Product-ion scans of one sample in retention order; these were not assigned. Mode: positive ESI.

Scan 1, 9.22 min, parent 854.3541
mz 133.086 intensity 1.000
mz 119.052 intensity 0.764
mz 147.047 intensity 0.684
mz 177.112 intensity 0.609
mz 207.104 intensity 0.560
mz 163.079 intensity 0.486
mz 89.060 intensity 0.355
mz 239.093 intensity 0.353
mz 283.176 intensity 0.349
mz 251.132 intensity 0.286
mz 167.055 intensity 0.237
mz 144.075 intensity 0.227
mz 225.043 intensity 0.207
mz 103.023 intensity 0.196
mz 189.093 intensity 0.184
mz 221.137 intensity 0.173
mz 188.101 intensity 0.157
mz 299.064 intensity 0.156
mz 166.089 intensity 0.135
mz 145.069 intensity 0.134
mz 191.071 intensity 0.129
mz 208.110 intensity 0.123

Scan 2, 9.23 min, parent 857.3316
mz 857.329 intensity 1.000
mz 133.086 intensity 0.141
mz 119.052 intensity 0.115
mz 207.105 intensity 0.111
mz 147.047 intensity 0.108
mz 177.113 intensity 0.088
mz 239.096 intensity 0.074
mz 163.079 intensity 0.073
mz 251.132 intensity 0.064
mz 167.056 intensity 0.062
mz 855.611 intensity 0.060
mz 853.384 intensity 0.044
mz 144.078 intensity 0.043
mz 283.177 intensity 0.043
mz 89.059 intensity 0.043
mz 854.362 intensity 0.038
mz 175.095 intensity 0.037
mz 188.103 intensity 0.036
mz 225.043 intensity 0.035
mz 189.095 intensity 0.033
mz 221.136 intensity 0.032
mz 854.465 intensity 0.030

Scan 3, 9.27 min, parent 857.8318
mz 857.831 intensity 1.000
mz 856.329 intensity 0.848
mz 119.052 intensity 0.199
mz 133.086 intensity 0.155
mz 163.078 intensity 0.112
mz 177.113 intensity 0.098
mz 147.046 intensity 0.086
mz 207.103 intensity 0.067
mz 855.622 intensity 0.067
mz 251.130 intensity 0.058
mz 89.059 intensity 0.052
mz 239.094 intensity 0.049
mz 283.173 intensity 0.044
mz 854.370 intensity 0.043
mz 854.622 intensity 0.037
mz 120.054 intensity 0.037
mz 221.135 intensity 0.030
mz 145.067 intensity 0.030
mz 208.108 intensity 0.028
mz 355.068 intensity 0.028

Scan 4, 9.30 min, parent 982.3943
mz 982.394 intensity 1.000
mz 133.086 intensity 0.241
mz 207.105 intensity 0.225
mz 147.047 intensity 0.211
mz 163.078 intensity 0.155
mz 251.130 intensity 0.145
mz 119.053 intensity 0.140
mz 177.112 intensity 0.137
mz 89.061 intensity 0.114
mz 189.093 intensity 0.101
mz 239.094 intensity 0.098
mz 225.044 intensity 0.079
mz 208.106 intensity 0.066
mz 167.055 intensity 0.064
mz 145.068 intensity 0.062
mz 355.072 intensity 0.062
mz 221.082 intensity 0.061
mz 120.053 intensity 0.057
mz 221.138 intensity 0.047
mz 980.413 intensity 0.045
mz 165.058 intensity 0.043
mz 299.061 intensity 0.043

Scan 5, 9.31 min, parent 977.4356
mz 207.105 intensity 1.000
mz 133.086 intensity 0.789
mz 119.053 intensity 0.704
mz 163.079 intensity 0.625
mz 147.048 intensity 0.585
mz 251.131 intensity 0.569
mz 177.113 intensity 0.381
mz 189.094 intensity 0.357
mz 89.060 intensity 0.287
mz 167.055 intensity 0.279
mz 239.095 intensity 0.257
mz 233.119 intensity 0.246
mz 299.060 intensity 0.208
mz 295.155 intensity 0.190
mz 208.106 intensity 0.189
mz 145.067 intensity 0.179
mz 115.075 intensity 0.164
mz 159.101 intensity 0.155
mz 148.050 intensity 0.151
mz 191.074 intensity 0.147
mz 225.042 intensity 0.145
mz 165.059 intensity 0.144

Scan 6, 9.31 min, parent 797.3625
mz 133.086 intensity 1.000
mz 177.113 intensity 0.661
mz 283.174 intensity 0.501
mz 188.104 intensity 0.356
mz 795.621 intensity 0.319
mz 221.136 intensity 0.234
mz 144.076 intensity 0.223
mz 175.094 intensity 0.209
mz 189.090 intensity 0.209
mz 167.057 intensity 0.188
mz 89.062 intensity 0.187
mz 119.052 intensity 0.185
mz 207.103 intensity 0.166
mz 327.199 intensity 0.155
mz 166.090 intensity 0.151
mz 195.125 intensity 0.144
mz 255.234 intensity 0.141
mz 227.203 intensity 0.137
mz 525.288 intensity 0.137
mz 251.137 intensity 0.129
mz 299.060 intensity 0.127
mz 391.192 intensity 0.126

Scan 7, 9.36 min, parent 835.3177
mz 835.318 intensity 1.000
mz 133.086 intensity 0.183
mz 177.111 intensity 0.121
mz 119.052 intensity 0.121
mz 207.107 intensity 0.121
mz 251.131 intensity 0.099
mz 147.049 intensity 0.096
mz 167.054 intensity 0.085
mz 144.076 intensity 0.073
mz 283.174 intensity 0.072
mz 163.078 intensity 0.070
mz 832.598 intensity 0.070
mz 309.280 intensity 0.064
mz 833.603 intensity 0.063
mz 239.096 intensity 0.057
mz 419.229 intensity 0.053
mz 299.063 intensity 0.052
mz 831.590 intensity 0.052
mz 157.121 intensity 0.048
mz 188.105 intensity 0.044
mz 89.061 intensity 0.043
mz 269.250 intensity 0.040

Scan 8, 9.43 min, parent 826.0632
mz 823.681 intensity 1.000
mz 133.086 intensity 0.973
mz 824.021 intensity 0.896
mz 824.353 intensity 0.619
mz 207.102 intensity 0.406
mz 823.346 intensity 0.322
mz 177.112 intensity 0.292
mz 89.060 intensity 0.281
mz 225.045 intensity 0.267
mz 823.542 intensity 0.248
mz 221.137 intensity 0.240
mz 167.054 intensity 0.229
mz 281.248 intensity 0.199
mz 119.052 intensity 0.188
mz 545.346 intensity 0.180
mz 239.090 intensity 0.174
mz 163.077 intensity 0.169
mz 251.127 intensity 0.147
mz 175.083 intensity 0.144
mz 179.100 intensity 0.144
mz 255.232 intensity 0.136
mz 745.431 intensity 0.131

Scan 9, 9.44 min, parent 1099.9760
mz 1099.975 intensity 1.000
mz 1098.475 intensity 0.725
mz 133.086 intensity 0.270
mz 207.104 intensity 0.203
mz 147.048 intensity 0.165
mz 1097.494 intensity 0.164
mz 1096.994 intensity 0.163
mz 251.131 intensity 0.161
mz 119.052 intensity 0.157
mz 177.111 intensity 0.138
mz 1098.002 intensity 0.108
mz 163.079 intensity 0.107
mz 159.101 intensity 0.103
mz 89.060 intensity 0.101
mz 189.094 intensity 0.083
mz 1096.495 intensity 0.081
mz 221.137 intensity 0.070
mz 1095.999 intensity 0.070
mz 167.056 intensity 0.070
mz 115.075 intensity 0.068
mz 239.095 intensity 0.062
mz 295.157 intensity 0.058

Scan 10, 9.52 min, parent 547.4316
mz 263.161 intensity 1.000
mz 264.165 intensity 0.162
mz 547.430 intensity 0.136
mz 263.112 intensity 0.030
mz 501.389 intensity 0.027

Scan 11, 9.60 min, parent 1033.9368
mz 1033.936 intensity 1.000
mz 1032.435 intensity 0.891
mz 133.086 intensity 0.285
mz 119.054 intensity 0.187
mz 207.104 intensity 0.166
mz 147.047 intensity 0.157
mz 89.060 intensity 0.144
mz 163.079 intensity 0.119
mz 177.112 intensity 0.119
mz 251.131 intensity 0.100
mz 1031.454 intensity 0.099
mz 239.094 intensity 0.073
mz 145.070 intensity 0.068
mz 1031.958 intensity 0.067
mz 1030.956 intensity 0.066
mz 115.076 intensity 0.056
mz 159.101 intensity 0.048
mz 189.095 intensity 0.045
mz 1030.460 intensity 0.043
mz 233.120 intensity 0.042
mz 252.131 intensity 0.039
mz 167.055 intensity 0.038

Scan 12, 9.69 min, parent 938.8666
mz 938.867 intensity 1.000
mz 937.366 intensity 0.923
mz 147.047 intensity 0.185
mz 119.052 intensity 0.164
mz 207.104 intensity 0.160
mz 133.087 intensity 0.144
mz 177.111 intensity 0.126
mz 163.078 intensity 0.105
mz 251.131 intensity 0.101
mz 89.061 intensity 0.082
mz 233.120 intensity 0.056
mz 189.095 intensity 0.050
mz 239.094 intensity 0.048
mz 187.116 intensity 0.048
mz 159.101 intensity 0.046
mz 167.056 intensity 0.044
mz 145.067 intensity 0.044
mz 164.079 intensity 0.043
mz 225.043 intensity 0.043
mz 149.045 intensity 0.041
mz 115.076 intensity 0.034
mz 240.095 intensity 0.029

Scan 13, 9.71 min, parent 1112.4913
mz 133.086 intensity 1.000
mz 163.077 intensity 0.626
mz 207.104 intensity 0.615
mz 147.047 intensity 0.611
mz 119.052 intensity 0.525
mz 251.129 intensity 0.437
mz 177.111 intensity 0.405
mz 89.060 intensity 0.272
mz 189.093 intensity 0.239
mz 233.118 intensity 0.232
mz 159.101 intensity 0.220
mz 1112.490 intensity 0.203
mz 145.066 intensity 0.171
mz 295.156 intensity 0.168
mz 221.138 intensity 0.159
mz 115.075 intensity 0.150
mz 1110.990 intensity 0.132
mz 225.041 intensity 0.129
mz 239.093 intensity 0.125
mz 339.183 intensity 0.117
mz 167.055 intensity 0.114
mz 277.147 intensity 0.107

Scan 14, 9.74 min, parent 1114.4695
mz 1114.469 intensity 1.000
mz 133.085 intensity 0.361
mz 207.104 intensity 0.266
mz 147.047 intensity 0.242
mz 251.130 intensity 0.196
mz 177.112 intensity 0.187
mz 119.052 intensity 0.185
mz 89.060 intensity 0.182
mz 163.078 intensity 0.181
mz 1111.990 intensity 0.175
mz 1112.488 intensity 0.144
mz 1111.487 intensity 0.140
mz 189.095 intensity 0.113
mz 221.139 intensity 0.111
mz 239.094 intensity 0.096
mz 159.102 intensity 0.088
mz 233.119 intensity 0.085
mz 115.075 intensity 0.080
mz 145.068 intensity 0.069
mz 252.132 intensity 0.062
mz 355.069 intensity 0.062
mz 120.052 intensity 0.059

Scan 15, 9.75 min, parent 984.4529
mz 207.104 intensity 1.000
mz 133.086 intensity 0.990
mz 163.079 intensity 0.682
mz 119.052 intensity 0.645
mz 147.047 intensity 0.571
mz 251.130 intensity 0.542
mz 89.060 intensity 0.388
mz 189.094 intensity 0.352
mz 177.112 intensity 0.346
mz 239.094 intensity 0.301
mz 145.067 intensity 0.237
mz 159.101 intensity 0.194
mz 167.057 intensity 0.179
mz 233.119 intensity 0.174
mz 115.075 intensity 0.169
mz 295.155 intensity 0.141
mz 299.060 intensity 0.139
mz 355.070 intensity 0.135
mz 225.043 intensity 0.134
mz 191.073 intensity 0.125
mz 208.104 intensity 0.106
mz 982.393 intensity 0.104

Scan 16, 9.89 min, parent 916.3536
mz 916.354 intensity 1.000
mz 207.104 intensity 0.167
mz 119.052 intensity 0.127
mz 147.047 intensity 0.122
mz 133.086 intensity 0.117
mz 163.080 intensity 0.099
mz 239.094 intensity 0.084
mz 913.664 intensity 0.080
mz 914.675 intensity 0.076
mz 89.059 intensity 0.071
mz 299.058 intensity 0.056
mz 167.056 intensity 0.048
mz 177.113 intensity 0.044
mz 191.074 intensity 0.044
mz 251.129 intensity 0.041
mz 208.106 intensity 0.037
mz 189.093 intensity 0.036
mz 221.085 intensity 0.031
mz 134.089 intensity 0.030
mz 300.063 intensity 0.030
mz 252.133 intensity 0.029
mz 629.402 intensity 0.026

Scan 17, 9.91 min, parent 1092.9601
mz 1092.958 intensity 1.000
mz 1091.458 intensity 0.530
mz 133.086 intensity 0.175
mz 207.105 intensity 0.152
mz 177.111 intensity 0.121
mz 1090.482 intensity 0.115
mz 147.047 intensity 0.106
mz 251.133 intensity 0.088
mz 119.053 intensity 0.084
mz 1090.982 intensity 0.074
mz 89.060 intensity 0.073
mz 1089.985 intensity 0.068
mz 163.079 intensity 0.064
mz 189.094 intensity 0.060
mz 159.101 intensity 0.052
mz 233.118 intensity 0.050
mz 1088.982 intensity 0.045
mz 1089.479 intensity 0.045
mz 134.088 intensity 0.042
mz 167.055 intensity 0.039
mz 131.073 intensity 0.038
mz 355.070 intensity 0.036

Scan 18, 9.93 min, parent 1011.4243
mz 1011.422 intensity 1.000
mz 133.086 intensity 0.224
mz 119.051 intensity 0.136
mz 147.047 intensity 0.100
mz 89.061 intensity 0.099
mz 207.104 intensity 0.074
mz 239.097 intensity 0.073
mz 163.080 intensity 0.072
mz 233.122 intensity 0.068
mz 251.134 intensity 0.067
mz 177.111 intensity 0.066
mz 1009.704 intensity 0.061
mz 167.055 intensity 0.057
mz 967.908 intensity 0.050
mz 187.115 intensity 0.047
mz 283.257 intensity 0.044
mz 966.898 intensity 0.043
mz 1009.781 intensity 0.041
mz 966.401 intensity 0.040
mz 309.282 intensity 0.038
mz 1008.947 intensity 0.038
mz 159.101 intensity 0.036

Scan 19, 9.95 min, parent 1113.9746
mz 1113.967 intensity 1.000
mz 189.094 intensity 0.199
mz 233.125 intensity 0.172
mz 226.952 intensity 0.156
mz 163.080 intensity 0.142
mz 207.107 intensity 0.130
mz 158.969 intensity 0.128
mz 133.087 intensity 0.122
mz 163.063 intensity 0.116
mz 430.913 intensity 0.114
mz 147.047 intensity 0.112
mz 1111.990 intensity 0.108
mz 251.127 intensity 0.101
mz 355.075 intensity 0.099
mz 820.861 intensity 0.095
mz 593.128 intensity 0.093
mz 1103.122 intensity 0.093
mz 1047.456 intensity 0.085
mz 195.055 intensity 0.083
mz 634.873 intensity 0.081
mz 839.638 intensity 0.081
mz 277.149 intensity 0.079

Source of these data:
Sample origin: Homo sapiens
Acquired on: maXis
Time: lab visit
Treatment: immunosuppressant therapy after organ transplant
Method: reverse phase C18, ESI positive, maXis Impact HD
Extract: methanol 100%
Material: face skin swab
Clinical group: transplant recipients, chronic illness
Side: Left
Project: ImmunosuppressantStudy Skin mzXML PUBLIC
